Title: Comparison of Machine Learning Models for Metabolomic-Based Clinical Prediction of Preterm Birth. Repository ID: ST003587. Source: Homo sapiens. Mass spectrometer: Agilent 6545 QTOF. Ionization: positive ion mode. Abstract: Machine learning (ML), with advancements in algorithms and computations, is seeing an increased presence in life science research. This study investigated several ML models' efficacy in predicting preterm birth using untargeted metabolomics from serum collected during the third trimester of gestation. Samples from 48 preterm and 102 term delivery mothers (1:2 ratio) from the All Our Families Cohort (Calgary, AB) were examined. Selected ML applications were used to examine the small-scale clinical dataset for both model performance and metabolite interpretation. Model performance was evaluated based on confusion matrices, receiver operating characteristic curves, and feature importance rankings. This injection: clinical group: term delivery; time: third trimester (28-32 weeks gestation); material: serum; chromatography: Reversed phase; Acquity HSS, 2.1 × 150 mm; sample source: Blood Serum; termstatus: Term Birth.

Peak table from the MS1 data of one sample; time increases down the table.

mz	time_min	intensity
189.074	3.84	5.0e2
501.267	3.84	4.6e2
139.075	3.84	4.0e2
177.052	3.84	3.8e2
431.233	3.84	8.7e2
160.052	3.84	7.4e2
361.172	3.84	6.4e2
291.131	3.84	5.2e2
182.035	3.85	1.1e3
146.058	3.85	5.2e2
335.162	3.85	3.8e2
490.251	3.85	4.4e2
118.065	3.85	4.2e2
144.081	3.85	4.1e2
653.362	3.85	3.7e2
483.256	3.86	1.5e3
97.065	3.86	3.6e2
225.073	3.87	1.5e3
294.132	3.87	1.1e3
215.089	3.87	7.6e2
506.304	3.87	3.8e2
168.019	3.87	3.6e2
360.188	3.87	3.2e2
180.100	3.87	1.0e3
299.146	3.87	7.0e2
281.133	3.87	4.6e2
295.078	3.88	4.6e2
195.099	3.88	1.8e3
524.283	3.88	5.5e2
250.084	3.89	1.2e3
224.163	3.89	9.5e2
242.175	3.90	1.8e3
138.091	3.90	1.1e3
171.065	3.90	1.0e3
626.351	3.90	3.9e2
88.509	3.90	4.2e2
106.004	3.90	3.7e2
152.107	3.90	3.3e2
196.095	3.90	3.2e2
233.126	3.91	1.8e3
191.044	3.91	4.4e2
330.178	3.92	9.2e2
213.073	3.92	3.6e2
258.206	3.92	3.5e2
215.029	3.92	3.4e2
208.094	3.92	9.0e2
179.127	3.92	5.2e2
125.107	3.92	5.0e2
171.112	3.93	1.8e3
246.170	3.93	1.7e3
393.246	3.93	1.3e3
144.102	3.93	9.6e2
295.132	3.93	4.7e2
301.127	3.93	3.2e2
338.193	3.93	6.6e2
280.123	3.93	6.3e2
191.029	3.93	5.4e2
190.084	3.93	3.7e2
364.221	3.93	3.6e2
490.250	3.93	3.2e2
147.041	3.94	1.2e3
123.080	3.94	1.2e3
245.127	3.94	1.0e3
125.541	3.94	7.8e2
521.295	3.94	6.8e2
446.227	3.94	4.1e2
225.159	3.94	1.3e3
289.125	3.94	1.3e3
194.118	3.94	1.1e3
445.229	3.94	1.1e3
128.070	3.94	3.5e2
178.083	3.95	1.3e3
344.227	3.95	1.1e3
409.203	3.95	4.4e2
80.507	3.95	4.1e2
323.111	3.95	3.5e2
176.068	3.95	1.3e3
247.078	3.95	8.3e2
105.033	3.95	7.0e2
206.012	3.95	6.3e2
170.081	3.95	5.2e2
255.170	3.96	9.5e2
256.115	3.96	5.1e2
303.131	3.96	3.8e2
320.124	3.96	3.7e2
192.063	3.96	1.3e3
101.020	3.96	9.0e2
269.185	3.97	4.0e2
485.270	3.97	3.1e2
183.101	3.98	9.7e2
202.047	3.98	8.5e2
124.076	3.98	5.6e2
185.079	3.98	5.2e2
499.251	3.98	9.9e2
345.177	3.98	7.6e2
183.063	3.98	4.7e2
405.217	3.98	4.3e2
418.229	3.98	4.1e2
548.293	3.98	3.3e2
589.319	3.99	1.6e3
237.110	3.99	3.6e2
137.534	3.99	8.4e2
654.346	3.99	7.5e2
189.014	3.99	5.4e2
416.215	3.99	3.2e2
158.048	4.00	1.6e3
388.219	4.00	1.4e3
151.073	4.00	1.3e3
427.229	4.00	3.9e2
601.318	4.00	3.5e2
214.917	4.00	3.3e2
559.308	4.00	9.0e2
557.293	4.00	4.6e2
386.203	4.01	1.3e3
113.096	4.01	5.6e2
305.149	4.01	4.9e2
95.086	4.01	3.5e2
179.068	4.01	1.4e3
106.005	4.01	3.8e2
130.966	4.01	3.4e2
363.161	4.02	8.1e2
728.382	4.02	5.3e2
764.430	4.02	5.0e2
269.136	4.02	3.7e2
390.248	4.03	1.1e3
257.099	4.03	5.0e2
839.450	4.03	4.2e2
204.099	4.03	4.0e2
239.088	4.03	1.6e3
657.364	4.03	8.6e2
255.119	4.03	7.8e2
192.100	4.03	5.5e2
167.013	4.03	4.1e2
612.334	4.03	3.8e2
265.104	4.03	3.5e2
287.145	4.03	3.4e2
667.376	4.04	5.0e2
452.286	4.04	3.7e2
307.162	4.04	3.4e2
285.130	4.04	3.2e2
700.387	4.04	1.3e3
156.101	4.04	7.4e2
196.058	4.04	3.8e2
283.114	4.04	3.5e2
253.163	4.04	3.4e2
251.088	4.05	6.0e2
190.084	4.05	5.7e2
444.245	4.05	4.1e2
189.050	4.05	3.6e2
167.067	4.06	1.9e3
294.167	4.06	3.5e2
317.154	4.06	3.5e2
152.107	4.06	3.4e2
617.371	4.06	3.2e2
213.073	4.06	9.1e2
463.289	4.06	7.1e2
224.164	4.06	3.4e2
100.075	4.07	1.3e3
308.688	4.07	5.0e2
336.667	4.07	3.7e2
214.917	4.07	3.5e2
524.283	4.08	1.1e3
616.369	4.08	7.6e2
142.976	4.08	7.1e2
169.085	4.08	5.2e2
260.185	4.08	4.3e2
185.079	4.08	1.9e3
101.949	4.08	9.0e2
97.065	4.08	4.8e2
519.315	4.08	3.4e2
147.031	4.09	1.0e3
191.128	4.09	4.3e2
202.597	4.09	3.4e2
507.820	4.09	3.3e2
327.661	4.09	3.3e2
211.058	4.09	3.3e2
243.120	4.09	1.9e3
259.115	4.10	1.0e3
115.040	4.10	8.2e2
113.023	4.10	4.3e2
331.136	4.10	3.2e2
300.149	4.10	4.9e2
398.204	4.10	4.6e2
361.182	4.10	3.5e2
275.080	4.11	9.9e2
189.014	4.11	4.7e2
127.039	4.11	4.0e2
594.324	4.11	1.3e3
542.300	4.11	1.1e3
227.125	4.11	4.7e2
212.097	4.11	4.2e2
219.099	4.11	3.7e2
255.084	4.12	6.8e2
335.658	4.12	5.4e2
402.198	4.12	3.4e2
264.125	4.13	1.6e3
640.360	4.13	1.1e3
289.125	4.13	5.0e2
127.056	4.13	4.4e2
449.244	4.13	3.7e2
289.152	4.13	9.3e2
441.246	4.13	8.9e2
632.364	4.13	4.9e2
316.686	4.13	4.6e2
116.107	4.14	4.4e2
260.166	4.14	3.6e2
141.091	4.14	4.4e2
472.241	4.14	4.3e2
295.078	4.14	4.3e2
251.124	4.14	3.8e2
499.252	4.14	3.4e2
202.084	4.15	1.6e3
186.068	4.15	1.2e3
345.196	4.15	5.6e2
188.065	4.15	4.5e2
107.966	4.15	3.7e2
307.162	4.15	3.7e2
163.073	4.15	8.8e2
201.110	4.16	6.9e2
189.050	4.16	8.0e2
112.533	4.16	4.0e2
221.129	4.17	9.9e2
202.596	4.17	5.1e2
200.164	4.17	7.7e2
287.102	4.17	5.9e2
257.099	4.17	4.4e2
213.073	4.18	2.0e3
753.449	4.18	3.2e2
322.211	4.18	3.2e2
253.154	4.19	7.7e2
105.033	4.19	6.1e2
180.065	4.19	4.4e2
160.133	4.19	1.0e3
509.272	4.19	6.8e2
69.994	4.19	4.8e2
275.138	4.19	4.4e2
475.290	4.19	3.2e2
626.351	4.20	1.5e3
333.148	4.20	1.1e3
165.052	4.20	6.1e2
539.269	4.20	1.4e3
345.178	4.20	6.1e2
248.125	4.20	4.0e2
114.128	4.20	3.8e2
125.059	4.20	3.3e2
197.115	4.21	1.3e3
191.029	4.21	3.7e2
291.167	4.21	1.1e3
213.012	4.21	6.3e2
285.130	4.21	5.0e2
91.504	4.21	4.2e2
407.188	4.22	5.7e2
148.562	4.23	6.1e2
301.095	4.23	4.5e2
383.198	4.23	3.2e2
610.320	4.24	5.0e2
598.345	4.24	4.9e2
574.355	4.24	3.5e2
252.121	4.24	3.3e2
415.512	4.24	1.2e3
238.112	4.24	1.2e3
811.455	4.24	1.1e3
123.081	4.24	1.1e3
117.091	4.24	4.9e2
513.303	4.24	4.8e2
345.082	4.24	4.7e2
622.762	4.24	4.7e2
287.146	4.24	4.3e2
402.862	4.25	5.6e2
311.885	4.25	5.5e2
312.137	4.25	4.9e2
727.435	4.25	4.2e2
116.106	4.25	4.2e2
504.778	4.25	3.6e2
229.104	4.25	1.4e3
653.368	4.25	1.3e3
614.781	4.25	9.0e2
217.098	4.25	5.3e2
294.085	4.25	5.2e2
521.749	4.25	5.0e2
706.396	4.25	4.3e2
635.351	4.26	9.6e2
670.376	4.26	9.1e2
364.222	4.26	8.3e2
253.140	4.26	6.2e2
116.550	4.26	6.1e2
353.490	4.26	5.7e2
778.445	4.26	3.4e2
610.354	4.26	3.4e2
686.807	4.26	5.5e2
555.313	4.26	4.5e2
714.402	4.26	3.4e2
632.300	4.27	1.1e3
463.529	4.27	5.3e2
812.458	4.27	4.4e2
347.899	4.27	3.8e2
450.881	4.27	3.6e2
478.308	4.27	5.3e2
765.418	4.27	5.2e2
203.139	4.28	1.7e3
705.392	4.28	1.1e3
208.094	4.28	8.9e2
303.156	4.28	7.6e2
177.052	4.28	7.1e2
175.072	4.28	4.5e2
434.518	4.28	4.4e2
654.371	4.28	4.3e2
233.126	4.28	4.0e2
245.135	4.29	9.4e2
723.402	4.29	4.4e2
69.495	4.29	3.8e2
186.149	4.29	1.9e3
372.220	4.29	5.6e2
668.362	4.29	3.6e2
179.154	4.29	3.4e2
191.068	4.30	1.6e3
227.089	4.30	9.8e2
273.130	4.30	9.4e2
513.268	4.30	4.1e2
314.217	4.30	1.5e3
552.314	4.30	8.0e2
169.086	4.30	7.0e2
297.190	4.30	6.4e2
391.192	4.30	3.8e2
194.115	4.31	1.4e3
636.351	4.31	5.2e2
363.198	4.31	1.9e3
109.100	4.31	4.0e2
432.279	4.32	1.2e3
441.738	4.32	6.8e2
574.357	4.32	5.1e2
239.183	4.32	4.1e2
224.126	4.32	7.7e2
313.153	4.32	3.1e2
176.065	4.33	1.1e3
456.248	4.33	1.0e3
738.421	4.33	5.9e2
779.430	4.33	3.5e2
67.996	4.33	3.3e2
196.050	4.34	1.5e3
386.203	4.34	1.1e3
165.102	4.34	8.9e2
419.757	4.34	8.4e2
198.046	4.34	4.4e2
560.312	4.34	4.4e2
433.281	4.34	3.6e2
597.822	4.34	3.3e2
125.071	4.35	8.7e2
214.105	4.35	7.7e2
752.803	4.35	4.2e2
263.149	4.35	4.1e2
501.872	4.35	1.7e3
737.419	4.35	1.4e3
489.223	4.35	1.4e3
744.320	4.35	1.1e3
376.655	4.35	1.0e3
746.419	4.35	8.4e2
923.526	4.35	6.1e2
755.311	4.35	4.8e2
507.195	4.35	4.5e2
139.075	4.36	1.7e3
876.496	4.36	4.6e2
418.230	4.36	3.7e2
834.470	4.36	3.2e2
400.219	4.36	9.4e2
247.141	4.36	9.4e2
781.444	4.36	8.8e2
627.353	4.36	4.7e2
583.309	4.36	4.5e2
712.387	4.36	4.0e2
472.756	4.36	3.2e2
376.906	4.37	9.3e2
816.459	4.37	6.8e2
450.743	4.37	4.7e2
114.091	4.37	1.0e3
106.005	4.37	3.3e2
497.272	4.38	1.7e3
207.063	4.38	6.3e2
721.388	4.38	4.5e2
90.976	4.38	3.3e2
107.966	4.38	3.3e2
166.122	4.38	8.9e2
161.058	4.38	5.9e2
528.290	4.38	5.7e2
243.120	4.38	5.0e2
246.023	4.38	4.8e2
420.257	4.38	4.2e2
430.747	4.38	4.1e2
825.469	4.38	3.3e2
248.125	4.39	1.0e3
427.754	4.39	5.6e2
817.463	4.39	3.6e2
303.141	4.40	1.2e3
173.108	4.40	1.1e3
293.083	4.40	1.0e3
620.340	4.40	6.1e2
451.214	4.40	5.1e2
446.725	4.40	3.5e2
110.008	4.40	3.7e2
501.294	4.41	1.4e3
